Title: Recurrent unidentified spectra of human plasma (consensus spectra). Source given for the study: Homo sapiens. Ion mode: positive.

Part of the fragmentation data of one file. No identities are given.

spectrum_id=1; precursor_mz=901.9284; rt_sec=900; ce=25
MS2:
70.0612,14
86.0562,17
110.0675,14
143.1142,10
171.0728,20
263.1358,100
264.1395,10
400.1954,12
434.2010,10
462.1957,7
480.2065,20
579.2750,9
671.8104,9
685.8083,21
686.3096,17
731.8395,32
732.3409,28
770.8615,9
816.8744,78
817.3760,71
817.8769,25
901.9277,15
$$$$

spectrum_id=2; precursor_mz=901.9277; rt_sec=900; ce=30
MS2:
70.0609,41
86.0559,21
110.0673,33
143.1140,13
171.0726,31
263.1357,100
264.1394,11
310.1366,13
382.1846,7
400.1952,10
409.2055,8
434.2008,20
462.1953,7
480.2064,16
579.2742,7
586.7756,9
600.7734,8
685.8077,8
731.8399,18
732.3410,14
816.8750,10
817.3766,8
$$$$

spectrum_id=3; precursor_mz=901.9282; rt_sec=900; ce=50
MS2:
68.0453,4
70.0610,100
86.0560,24
86.0923,9
110.0673,67
127.0826,10
143.0776,14
143.1140,6
155.0777,7
171.0727,22
195.0728,4
209.0997,7
213.0834,13
235.1154,6
262.1265,4
263.1357,11
310.1367,16
350.1429,8
352.1222,7
381.2109,4
421.1804,6
492.2177,5
$$$$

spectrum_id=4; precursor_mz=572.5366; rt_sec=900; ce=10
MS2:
314.1991,2
328.1965,10
328.6981,3
384.7206,2
413.2315,3
413.7339,1
461.7578,1
488.2292,2
488.5634,1
544.9190,29
545.2533,27
545.5874,11
545.9220,4
572.5364,100
$$$$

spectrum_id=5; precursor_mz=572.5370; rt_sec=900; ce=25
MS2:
70.0633,34
86.0582,24
86.0946,49
110.0694,12
143.0797,6
171.0748,20
263.1378,55
264.1409,7
314.1993,31
314.7006,9
328.1970,5
480.2078,10
488.2292,62
488.5635,52
488.8981,17
527.7401,7
542.3041,36
543.3072,9
544.9193,100
545.2535,91
545.5880,39
545.9225,14
$$$$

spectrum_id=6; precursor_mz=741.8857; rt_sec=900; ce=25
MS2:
86.0969,9
129.1026,8
215.1393,13
322.1546,8
424.2027,46
424.7041,18
425.2040,7
467.7186,14
637.2607,10
678.0382,10
706.7155,11
707.0488,14
707.3836,10
725.8862,11
726.1367,19
726.3871,15
726.6370,7
737.3834,11
737.6337,21
737.8833,17
738.1338,10
741.8855,100
$$$$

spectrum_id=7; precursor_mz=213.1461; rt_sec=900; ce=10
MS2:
83.0210,8
125.9858,9
130.9325,2
131.9294,6
143.9964,18
147.9894,4
148.9430,2
149.9400,19
154.9900,3
162.0071,3
167.0125,3
167.9507,2
172.9562,28
172.9769,22
173.0005,16
190.0031,5
190.9875,10
191.0113,2
195.1226,15
196.1257,2
208.0142,3
213.1461,100
$$$$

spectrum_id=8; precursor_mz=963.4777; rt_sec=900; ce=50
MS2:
70.0606,100
84.0763,3
86.0919,4
98.0555,3
126.0507,4
127.0823,23
141.0980,3
155.0773,34
167.0775,4
181.1295,3
185.0881,6
195.1085,3
195.1451,3
213.0829,23
224.0990,4
231.0938,6
238.1511,5
252.1305,3
284.1568,4
310.1361,27
321.1525,3
381.2100,5
$$$$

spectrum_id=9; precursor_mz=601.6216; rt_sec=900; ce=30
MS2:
70.0654,72
84.0445,5
86.0603,50
86.0967,36
101.0711,7
110.0715,58
127.0868,10
143.0816,17
143.1181,59
155.0816,10
171.0766,44
171.1128,12
197.1287,13
213.0868,11
215.1392,5
262.2528,10
263.1390,100
264.1430,14
310.1398,9
434.2033,5
480.2090,12
584.5763,8
$$$$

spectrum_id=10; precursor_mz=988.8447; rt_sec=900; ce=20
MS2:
80.9483,4
175.1191,4
201.1236,2
322.1549,10
451.1976,3
710.3726,2
773.3989,3
831.4425,2
847.3961,5
959.5105,2
967.5084,2
967.5141,1
967.8487,9
968.1790,7
968.5173,4
982.8459,1
983.5055,4
988.8449,100
$$$$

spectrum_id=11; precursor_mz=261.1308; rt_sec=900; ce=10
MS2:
237.9083,3
255.9188,1
261.1308,100
$$$$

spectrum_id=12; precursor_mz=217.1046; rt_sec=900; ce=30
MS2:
56.9648,2
84.0807,1
84.9596,1
91.0540,1
95.0854,1
96.9608,2
105.0697,1
114.9716,9
126.0914,3
132.9819,2
133.1010,1
135.9452,1
147.1044,5
160.1121,1
164.1069,1
170.1177,1
176.9721,4
194.9435,1
194.9825,2
198.1125,4
200.1281,3
217.1048,100
$$$$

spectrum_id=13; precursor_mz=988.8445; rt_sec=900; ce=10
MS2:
988.8448,69
989.1784,100
$$$$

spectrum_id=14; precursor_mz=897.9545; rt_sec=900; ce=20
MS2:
182.0781,11
239.0996,17
259.0872,12
259.1033,12
296.1214,13
312.1163,16
330.1268,18
353.1430,33
440.1754,100
441.1787,16
721.8848,19
722.3855,11
733.3923,55
733.8939,46
768.9135,14
769.4122,17
783.3973,15
807.4161,15
807.9178,11
844.4182,38
845.4224,15
897.9539,57
$$$$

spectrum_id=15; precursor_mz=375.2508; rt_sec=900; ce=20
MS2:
72.0810,4
80.9478,2
90.9767,2
132.9873,1
135.0028,2
175.0337,1
232.9275,1
245.9245,3
263.9356,2
304.9853,1
334.1584,3
335.1164,3
335.1655,2
353.1266,5
353.1998,2
375.2504,100
$$$$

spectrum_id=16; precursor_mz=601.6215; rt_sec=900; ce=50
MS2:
68.0489,6
70.0646,100
71.0679,4
72.0801,3
83.0597,3
86.0595,28
86.0959,22
110.0707,58
127.0860,10
136.0751,3
143.0810,12
143.1173,13
155.0810,4
171.0759,11
185.0916,5
209.1029,3
213.0865,13
235.1185,3
263.1386,12
310.1391,7
350.1462,4
352.1248,2
$$$$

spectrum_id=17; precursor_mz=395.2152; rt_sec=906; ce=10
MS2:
395.2152,100
$$$$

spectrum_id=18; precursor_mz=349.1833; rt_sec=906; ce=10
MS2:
349.1830,100
$$$$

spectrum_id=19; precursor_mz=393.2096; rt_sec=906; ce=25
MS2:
64.9763,1
80.9469,1
90.9757,1
135.0019,1
149.0224,1
320.8298,1
322.2525,1
338.8408,1
393.2094,100
$$$$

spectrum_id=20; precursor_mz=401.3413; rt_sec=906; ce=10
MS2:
383.3306,2
401.3413,100
$$$$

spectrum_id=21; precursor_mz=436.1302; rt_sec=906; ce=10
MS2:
145.1217,1
315.1338,1
317.1956,1
394.9187,2
436.1297,100
$$$$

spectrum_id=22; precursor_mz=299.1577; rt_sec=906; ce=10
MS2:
238.1412,1
263.2370,1
281.2476,1
283.1750,2
299.1577,100
$$$$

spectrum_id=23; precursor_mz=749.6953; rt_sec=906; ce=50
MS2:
56.0499,22
74.0241,34
74.0605,18
75.0267,14
84.0448,80
84.0812,15
86.0968,32
89.0713,47
101.0713,42
102.0553,15
110.0717,44
120.0811,100
129.1026,15
149.0271,12
166.0540,33
167.0819,11
183.0768,20
195.0768,16
200.1033,20
212.1033,21
213.0873,66
276.1014,13
$$$$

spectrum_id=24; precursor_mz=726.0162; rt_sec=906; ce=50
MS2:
56.0499,25
70.0656,14
74.0241,35
74.0605,30
75.0267,15
83.0608,15
84.0448,97
84.0812,20
86.0968,43
101.0713,52
102.0553,18
110.0717,58
120.0811,100
129.1026,18
166.0536,34
181.0610,12
195.0767,16
212.1032,20
213.0873,61
226.0825,12
252.1095,11
276.1014,12
$$$$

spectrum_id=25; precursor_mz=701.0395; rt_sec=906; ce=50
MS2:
56.0499,5
70.0655,4
83.0608,6
84.0448,51
84.0812,72
85.0845,3
86.0968,12
90.0553,9
101.0713,20
101.1077,4
102.0553,8
103.0546,6
120.0811,100
121.0844,7
129.0661,3
129.1026,30
155.0818,5
195.1131,5
197.1651,6
200.1033,16
201.0873,11
240.0983,4
$$$$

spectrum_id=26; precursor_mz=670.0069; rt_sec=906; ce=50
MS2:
56.0499,28
70.0656,100
74.0241,53
75.0267,24
84.0448,58
84.0812,77
86.0968,47
102.0554,42
110.0717,75
129.1026,55
130.0503,12
149.0271,18
157.0975,12
166.0537,59
167.0819,14
183.1496,32
195.0768,19
213.0874,83
240.1346,14
267.1092,16
277.0855,15
462.2826,14
$$$$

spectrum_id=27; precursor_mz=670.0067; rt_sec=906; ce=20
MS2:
74.0239,4
75.0266,4
102.0553,4
166.0534,100
167.0573,4
259.0749,4
277.0854,30
295.0959,28
406.1280,4
445.1386,4
463.1493,5
481.1598,10
615.8454,5
616.3469,4
648.6732,5
649.0077,5
659.3616,15
659.8629,10
664.0030,10
664.3366,12
664.6709,6
670.0063,30
$$$$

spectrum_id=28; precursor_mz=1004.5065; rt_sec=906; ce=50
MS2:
70.0657,68
74.0242,9
84.0449,20
84.0813,49
86.0969,31
101.0715,8
102.0554,15
110.0717,100
129.1028,41
157.0976,8
166.0537,18
176.1187,12
183.1496,26
195.0769,9
213.0875,35
239.1144,9
240.1347,13
251.1508,11
267.1093,17
335.2082,11
362.1827,8
462.2828,14
$$$$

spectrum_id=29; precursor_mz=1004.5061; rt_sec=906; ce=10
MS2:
691.2962,1
1004.5057,100
$$$$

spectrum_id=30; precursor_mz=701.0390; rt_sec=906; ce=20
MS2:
84.0447,11
90.0553,4
101.0712,28
102.0552,2
120.0810,100
121.0844,7
147.0767,2
165.1024,7
191.1181,4
200.1031,17
201.0871,19
218.1137,36
219.1131,7
276.1344,26
277.1379,3
347.1713,6
348.1550,10
365.1819,7
419.1923,2
$$$$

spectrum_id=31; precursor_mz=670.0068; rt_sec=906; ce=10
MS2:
166.0534,2
295.0958,1
659.3634,1
664.0046,1
664.3391,1
665.0016,1
670.0069,100
$$$$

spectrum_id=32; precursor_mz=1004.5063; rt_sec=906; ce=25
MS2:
110.0717,16
166.0537,62
277.0856,70
295.0961,60
335.2081,15
397.2084,20
406.1281,17
462.2826,28
481.1600,53
490.2773,67
491.2806,14
526.2508,19
619.3199,51
620.3230,13
627.2983,24
691.2966,100
692.2998,28
732.4037,32
778.3289,29
972.5063,22
973.0078,23
1004.5058,68
$$$$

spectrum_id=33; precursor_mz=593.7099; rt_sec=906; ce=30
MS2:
70.0654,100
84.0447,49
84.0811,22
86.0967,98
101.0712,45
102.0553,43
115.0867,12
129.1024,19
175.1190,10
183.1493,22
197.1286,77
215.1391,48
225.1234,24
242.1502,10
258.1563,16
322.1543,16
353.1818,23
387.1988,17
424.2022,15
451.1970,26
573.2625,44
574.2658,10
$$$$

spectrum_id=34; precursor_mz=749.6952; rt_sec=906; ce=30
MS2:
56.0499,7
74.0240,19
75.0267,13
84.0447,15
86.0968,8
89.0713,16
101.0713,22
120.0811,55
149.0269,8
166.0535,100
183.0767,13
195.0767,6
200.1032,26
213.0872,29
221.1287,8
259.0749,13
276.1014,29
276.1345,12
277.0855,47
294.1120,18
315.1301,9
406.1432,10
$$$$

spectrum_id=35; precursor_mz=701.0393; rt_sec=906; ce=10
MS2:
90.0551,4
101.0712,7
120.0810,23
200.1032,8
201.0870,5
218.1137,68
219.1168,5
276.1342,16
347.1710,7
348.1551,4
365.1818,18
436.2189,10
628.6703,10
629.0059,9
629.3379,5
671.3568,32
671.6907,37
672.0244,23
672.3601,5
695.3644,4
695.6994,5
701.0385,100
$$$$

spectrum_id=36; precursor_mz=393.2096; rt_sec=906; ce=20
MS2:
80.9471,1
90.9759,1
135.0020,1
149.0227,1
150.0260,1
320.8301,1
324.8928,1
338.8406,1
393.2094,100
$$$$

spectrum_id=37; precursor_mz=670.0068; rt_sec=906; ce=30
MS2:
56.0498,8
70.0655,14
74.0240,17
75.0266,13
84.0447,6
84.0811,9
86.0967,11
102.0553,17
129.1025,11
149.0269,8
166.0535,100
183.1494,12
187.0716,5
195.0767,6
211.1444,8
213.0873,24
259.0751,13
277.0856,41
295.0961,13
397.2083,5
445.1390,6
490.2772,6
$$$$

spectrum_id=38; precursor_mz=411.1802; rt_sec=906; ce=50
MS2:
141.0223,3
159.0329,4
166.0175,6
184.0281,25
202.0387,5
238.1114,3
248.0958,20
265.1224,29
266.1064,100
267.1097,8
283.1329,72
284.1171,50
285.1201,4
293.1174,3
301.1434,11
307.1326,2
331.1691,4
349.1797,4
375.1594,3
393.1698,11
411.1802,3
$$$$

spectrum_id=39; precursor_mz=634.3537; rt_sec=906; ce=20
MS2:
70.0654,5
86.0967,5
157.1337,6
183.1493,5
185.1286,11
211.1442,7
282.1813,6
395.2651,3
459.2677,2
466.3022,5
533.7808,3
542.2929,100
542.7944,48
543.2959,8
558.3355,3
577.8114,3
634.3535,9
$$$$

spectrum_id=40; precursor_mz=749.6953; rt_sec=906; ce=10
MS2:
166.0535,20
167.0571,1
200.1030,1
276.1013,1
277.0858,2
294.1120,8
295.1154,1
441.1801,4
542.2275,4
543.2314,1
694.6806,1
695.0127,1
743.6924,2
744.0229,5
744.3558,4
744.6887,2
745.0221,1
749.6949,100
$$$$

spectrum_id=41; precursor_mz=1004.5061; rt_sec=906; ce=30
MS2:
70.0656,43
86.0969,27
110.0717,55
166.0536,99
183.1496,44
187.0717,26
211.1445,30
213.0874,39
259.0750,22
267.1091,26
277.0856,100
295.0960,53
335.2080,24
397.2082,35
462.2824,54
481.1602,28
490.2774,57
526.2509,24
619.3201,42
627.2984,29
691.2967,53
732.4039,25
$$$$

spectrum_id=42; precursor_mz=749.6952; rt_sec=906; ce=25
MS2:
56.0499,5
74.0240,9
75.0267,8
84.0447,6
89.0713,6
101.0713,13
120.0811,33
149.0269,5
166.0535,100
167.0573,4
183.0767,7
200.1032,15
213.0872,11
259.0750,9
276.1014,23
276.1344,12
277.0855,43
294.1120,25
315.1301,5
406.1431,8
424.1535,5
441.1803,9
$$$$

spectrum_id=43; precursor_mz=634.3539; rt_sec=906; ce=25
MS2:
70.0654,50
86.0968,23
157.1338,23
183.1494,54
184.1531,4
185.1287,24
211.1443,49
212.1477,4
282.1814,30
283.1848,3
367.2702,4
395.2653,6
411.2235,6
459.2677,5
466.3028,5
526.2504,7
533.7820,4
542.2931,100
542.7947,47
543.2957,8
558.3356,14
577.8120,4
$$$$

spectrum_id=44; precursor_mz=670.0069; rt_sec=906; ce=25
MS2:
56.0498,5
74.0241,8
75.0267,7
86.0968,4
102.0553,11
129.1025,4
149.0269,5
166.0535,100
167.0572,5
183.1495,3
213.0873,10
259.0751,9
277.0855,39
278.0890,4
295.0961,19
406.1281,4
445.1390,6
463.1494,4
481.1600,5
490.2773,3
659.3618,7
659.8629,5
$$$$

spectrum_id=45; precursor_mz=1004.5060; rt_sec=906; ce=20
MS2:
166.0536,5
277.0855,5
295.0960,8
406.1283,2
481.1598,10
490.2772,9
619.3193,7
691.2963,18
692.2997,5
732.4030,5
778.3284,7
779.3291,2
828.3990,2
828.9023,2
921.9830,4
922.4846,3
972.5070,7
973.0083,7
973.5097,3
995.5011,3
996.0013,3
1004.5054,100
$$$$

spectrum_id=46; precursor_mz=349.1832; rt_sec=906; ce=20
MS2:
348.2886,1
349.1830,100
349.2339,1
$$$$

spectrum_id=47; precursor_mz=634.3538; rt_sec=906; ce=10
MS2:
120.0809,1
185.1285,1
303.1663,1
466.3021,1
542.2932,9
542.7945,4
543.2960,1
568.8066,1
569.3057,1
625.8416,2
626.3426,1
634.3534,100
$$$$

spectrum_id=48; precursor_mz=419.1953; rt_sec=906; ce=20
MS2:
57.0701,3
71.0857,7
85.1014,5
104.1071,3
149.0234,7
229.0747,16
247.0852,45
248.0886,3
265.0958,5
289.0958,100
290.0992,7
307.1064,27
359.1740,4
361.1380,3
401.1842,2
419.1948,2
$$$$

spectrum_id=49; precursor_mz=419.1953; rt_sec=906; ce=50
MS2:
56.9651,7
57.0702,3
71.0857,3
98.9755,15
116.9861,19
134.9966,33
149.0234,7
153.0072,8
187.0643,19
205.0748,100
206.0782,5
223.0853,26
228.0910,2
229.0747,4
247.0853,11
$$$$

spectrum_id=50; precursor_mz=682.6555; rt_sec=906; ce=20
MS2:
86.0967,1
129.1024,1
166.0533,5
240.1343,3
353.2177,3
490.2774,1
661.3228,3
661.6554,3
676.6521,2
676.9865,1
677.3180,1
682.6552,100
$$$$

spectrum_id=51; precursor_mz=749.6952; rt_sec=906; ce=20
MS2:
74.0241,4
75.0267,4
101.0713,6
120.0811,17
166.0535,100
167.0573,5
168.0493,3
183.0767,3
200.1032,9
213.0872,3
259.0750,3
276.1014,14
276.1345,8
277.0855,30
278.0883,3
294.1119,34
295.1153,4
406.1433,4
424.1536,6
441.1802,12
442.1829,3
542.2273,5
$$$$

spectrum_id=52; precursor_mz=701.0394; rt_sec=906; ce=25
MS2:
84.0447,17
84.0811,3
90.0553,4
101.0713,30
102.0553,6
120.0811,100
121.0844,8
129.1025,3
147.0766,2
165.1025,6
191.1182,5
200.1032,21
201.0872,25
218.1137,23
219.1131,6
276.1345,18
277.1380,2
347.1716,3
348.1552,8
365.1820,4
$$$$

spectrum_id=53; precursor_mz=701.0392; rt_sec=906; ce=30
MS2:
84.0447,24
84.0811,10
86.0967,3
90.0552,5
101.0712,30
102.0552,7
120.0810,100
121.0843,7
129.1025,9
165.1024,6
191.1179,6
200.1031,23
201.0872,23
218.1137,14
219.1129,5
276.1343,11
348.1553,5
$$$$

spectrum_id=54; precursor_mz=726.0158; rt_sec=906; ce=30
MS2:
56.0499,8
74.0241,20
74.0605,8
75.0267,14
84.0448,20
86.0968,14
101.0713,31
102.0553,7
120.0811,56
149.0270,8
165.1025,6
166.0535,100
195.0766,7
213.0872,27
221.1286,8
244.0931,9
259.0749,13
276.1014,28
276.1344,12
277.0855,47
294.1119,18
406.1435,9
$$$$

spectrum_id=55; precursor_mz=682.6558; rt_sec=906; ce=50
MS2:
56.0499,12
70.0655,23
74.0241,7
83.0607,6
84.0448,33
84.0812,48
86.0968,30
101.0712,7
102.0553,21
110.0716,100
129.1025,75
166.0534,7
176.1186,6
207.1496,5
213.0873,12
222.1243,7
239.1142,8
240.1345,10
251.1506,7
267.1090,10
335.2078,7
462.2820,7
$$$$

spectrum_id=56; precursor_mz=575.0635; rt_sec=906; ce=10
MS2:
574.5557,3
574.9015,1
575.0631,81
575.3143,100
575.5040,27
$$$$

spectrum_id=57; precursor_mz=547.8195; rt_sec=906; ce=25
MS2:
60.0438,4
86.0960,10
129.1018,3
173.1280,100
174.1315,8
201.1229,26
202.1264,3
404.2398,4
497.7901,6
498.0414,6
498.2911,2
498.5418,2
524.6483,2
526.0619,5
526.3130,3
526.5630,3
543.3162,6
543.5674,4
543.8187,4
547.8194,60
$$$$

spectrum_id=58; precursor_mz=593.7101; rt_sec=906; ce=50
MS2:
56.0499,8
70.0655,100
84.0448,84
84.0812,53
86.0968,100
101.0713,34
102.0553,24
110.0716,50
115.0869,7
129.0663,13
129.1025,32
141.0662,8
158.0928,10
175.1192,13
183.1496,11
197.1288,29
215.1393,18
225.1235,8
241.0821,8
258.1565,17
267.1089,8
573.2628,13
$$$$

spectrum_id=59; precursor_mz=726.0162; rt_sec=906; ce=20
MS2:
74.0241,4
75.0268,4
84.0449,3
101.0714,7
120.0812,13
166.0536,100
167.0573,4
168.0493,4
244.0931,3
259.0749,3
276.1015,13
276.1343,7
277.0855,28
278.0884,3
294.1120,30
295.1155,4
406.1437,4
424.1535,6
441.1803,12
442.1831,3
525.2006,3
542.2277,5
$$$$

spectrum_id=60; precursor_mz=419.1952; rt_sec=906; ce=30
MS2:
57.0700,4
71.0857,9
85.1013,4
98.9755,4
104.1071,3
116.9860,5
134.9966,10
149.0233,10
187.0643,5
205.0747,29
223.0851,7
229.0747,37
247.0852,100
248.0887,6
265.0958,14
271.0857,4
289.0958,67
290.0994,5
299.1531,3
307.1064,19
317.1635,6
361.1380,6
$$$$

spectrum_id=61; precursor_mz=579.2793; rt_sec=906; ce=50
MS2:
57.0699,2
67.0541,3
69.0699,2
71.0855,2
82.0652,3
110.0601,4
110.0964,6
126.0913,3
153.1024,12
154.0863,100
155.0896,4
171.1128,14
172.0967,24
196.1445,2
264.0999,10
$$$$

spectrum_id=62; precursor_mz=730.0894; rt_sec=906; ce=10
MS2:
274.0896,1
292.0999,2
730.0889,100
$$$$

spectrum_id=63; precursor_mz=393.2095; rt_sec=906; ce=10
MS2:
324.8927,2
352.1931,1
393.2093,100
$$$$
